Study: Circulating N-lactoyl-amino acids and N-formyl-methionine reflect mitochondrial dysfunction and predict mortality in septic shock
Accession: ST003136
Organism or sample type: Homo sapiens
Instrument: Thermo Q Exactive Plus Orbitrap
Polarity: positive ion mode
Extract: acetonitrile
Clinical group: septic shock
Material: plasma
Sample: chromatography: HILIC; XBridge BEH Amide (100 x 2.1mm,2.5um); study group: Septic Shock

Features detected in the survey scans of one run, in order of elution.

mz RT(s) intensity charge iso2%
378.921 376 2.7e5 - -
169.980 376 2.1e5 - -
160.133 377 1.4e6 - -
318.900 377 1.3e6 - -
140.068 377 1.0e6 - -
422.885 377 1.0e6 - -
296.918 377 8.4e5 - -
340.882 377 8.2e5 - -
122.071 377 8.0e5 - -
138.066 377 7.9e5 - -
356.913 377 7.3e5 - -
109.063 377 5.4e5 - -
400.903 377 4.7e5 - -
402.883 377 3.7e5 - -
225.035 377 3.2e5 - -
78.956 377 2.6e5 - -
212.936 377 1.9e5 - -
192.074 378 7.5e5 - -
280.092 378 3.6e5 - -
306.155 378 2.8e5 - -
173.129 378 2.3e5 - -
437.195 378 1.1e5 - -
443.014 379 1.3e6 1 12
464.996 379 9.7e5 - -
463.016 379 7.7e5 1 -
441.034 379 7.4e5 1 -
198.085 379 6.8e5 - -
244.079 379 6.4e5 - -
486.977 379 5.9e5 - -
151.048 379 4.6e5 - -
288.119 379 4.6e5 - -
349.018 379 3.2e5 - -
152.032 379 3.0e5 - -
261.145 379 2.7e5 - -
545.019 379 2.4e5 - -
143.118 379 2.4e5 - -
86.096 379 2.1e5 - -
343.124 379 2.0e5 - -
85.040 379 1.5e5 - -
345.127 379 1.5e5 - -
93.045 379 1.5e5 - -
340.112 379 1.3e5 - -
156.068 379 9.5e4 - -
488.976 379 8.8e4 - -
330.098 379 8.8e4 - -
504.010 379 7.6e4 - -
673.091 381 1.5e6 1 35
155.043 381 1.3e6 - -
695.073 381 1.0e6 1 36
717.055 381 6.9e5 1 33
176.103 381 5.2e5 - -
739.037 381 4.9e5 1 39
239.064 381 4.7e5 - -
148.060 381 4.6e5 - -
353.023 381 4.2e5 - -
222.079 381 4.1e5 - -
133.061 381 3.8e5 - -
219.048 381 3.8e5 - -
375.005 381 3.1e5 - -
285.069 381 2.9e5 - -
165.051 381 2.9e5 - -
346.009 381 2.7e5 - -
331.111 381 2.5e5 - -
258.110 381 2.3e5 - -
271.090 381 2.2e5 - -
227.064 381 2.1e5 - -
78.765 381 1.5e5 - -
197.053 381 1.5e5 - -
396.987 381 1.4e5 - -
261.077 381 1.3e5 - -
779.029 381 1.2e5 - -
214.032 381 9.5e4 - -
231.066 381 9.0e4 - -
376.142 382 9.8e5 - -
367.121 382 4.6e5 - -
189.087 382 4.1e5 - -
159.113 382 3.8e5 - -
278.124 382 3.8e5 - -
318.130 382 3.3e5 - -
131.082 382 3.0e5 - -
187.071 382 2.8e5 - -
185.032 382 2.2e5 - -
263.088 382 1.8e5 - -
95.060 382 1.8e5 - -
379.150 382 1.6e5 - -
263.056 382 1.5e5 - -
251.100 382 1.5e5 - -
325.113 382 1.4e5 - -
367.991 382 1.4e5 - -
289.072 382 1.2e5 - -
324.150 382 1.2e5 - -
309.130 382 1.2e5 - -
466.993 382 1.1e5 - -
288.087 382 1.1e5 - -
209.073 382 1.0e5 - -
202.069 382 1.0e5 - -
157.074 383 3.8e5 - -
397.165 383 1.4e5 - -
100.076 383 1.3e5 - -
263.124 384 2.6e5 - -
264.090 384 1.3e5 - -
380.900 384 8.9e4 - -
274.910 385 6.4e5 - -
318.900 385 3.1e5 - -
340.882 385 2.6e5 - -
205.082 385 2.5e5 - -
108.056 385 1.5e5 - -
180.898 385 1.3e5 - -
380.874 385 1.2e5 - -
422.885 385 9.5e4 - -
356.913 385 9.1e4 - -
129.139 385 9.1e4 - -
323.020 385 8.5e4 - -
424.864 385 7.6e4 - -
99.067 385 7.3e4 - -
184.920 385 7.2e4 - -
257.074 387 4.8e5 1 -
279.056 387 2.1e5 - -
257.062 387 1.2e5 - -
301.038 387 1.1e5 - -
349.111 388 4.0e5 1 -
245.113 388 1.1e5 - -
213.048 388 7.7e4 - -
372.190 389 1.4e6 - -
360.150 389 9.9e5 1 -
191.066 389 2.7e5 - -
371.187 389 2.1e5 - -
242.114 389 1.6e5 - -
527.158 389 1.5e5 - -
430.162 389 1.2e5 - -
337.153 389 1.2e5 - -
399.128 389 1.1e5 - -
97.040 389 1.0e5 - -
250.892 389 9.3e4 - -
393.120 390 1.4e6 - -
365.203 390 5.3e5 1 -
147.113 390 3.9e5 1 -
359.124 390 2.7e5 - -
145.097 390 2.1e5 - -
368.002 390 1.9e5 - -
371.223 390 1.8e5 - -
118.086 391 1.5e6 1 -
346.020 391 6.4e5 1 -
298.053 391 6.0e5 1 10
124.087 391 4.7e5 1 -
298.101 391 1.8e5 - -
409.164 391 1.6e5 - -
320.035 391 1.3e5 - -
244.129 391 1.2e5 - -
310.877 391 9.8e4 - -
136.062 391 7.4e4 - -
462.176 393 1.2e6 1 4
84.045 393 1.0e6 1 -
231.098 393 6.4e5 1 -
205.118 393 5.2e5 1 -
132.077 393 3.4e5 - -
157.061 393 3.4e5 - -
204.913 393 3.0e5 - -
306.852 393 2.9e5 - -
104.071 393 2.5e5 - -
246.924 393 2.3e5 - -
106.050 393 2.3e5 - -
111.055 393 2.3e5 - -
70.065 393 2.2e5 - -
194.118 393 2.2e5 - -
285.120 393 1.7e5 - -
93.065 393 1.7e5 - -
90.055 393 1.6e5 - -
109.060 393 1.4e5 - -
260.074 393 1.2e5 - -
166.916 393 9.7e4 - -
375.187 393 9.5e4 - -
478.980 393 8.1e4 - -
263.197 393 7.2e4 - -
191.103 394 1.3e6 1 -
132.066 394 8.6e5 - -
382.837 394 5.8e5 - -
555.054 394 5.3e5 1 13
114.091 394 5.1e5 - -
284.870 394 4.6e5 - -
102.055 394 4.4e5 - -
137.983 394 4.4e5 - -
274.092 394 4.3e5 1 -
189.087 394 4.1e5 - -
364.171 394 4.1e5 - -
292.103 394 3.7e5 - -
183.965 394 3.4e5 - -
247.093 394 3.2e5 - -
205.082 394 3.0e5 - -
292.114 394 2.9e5 - -
286.104 394 2.9e5 - -
238.092 394 2.7e5 - -
435.017 394 2.6e5 - -
263.088 394 2.5e5 - -
176.067 394 2.3e5 - -
413.035 394 2.3e5 - -
171.076 394 2.3e5 - -
307.113 394 2.3e5 - -
454.155 394 2.1e5 - -
456.998 394 2.1e5 1 -
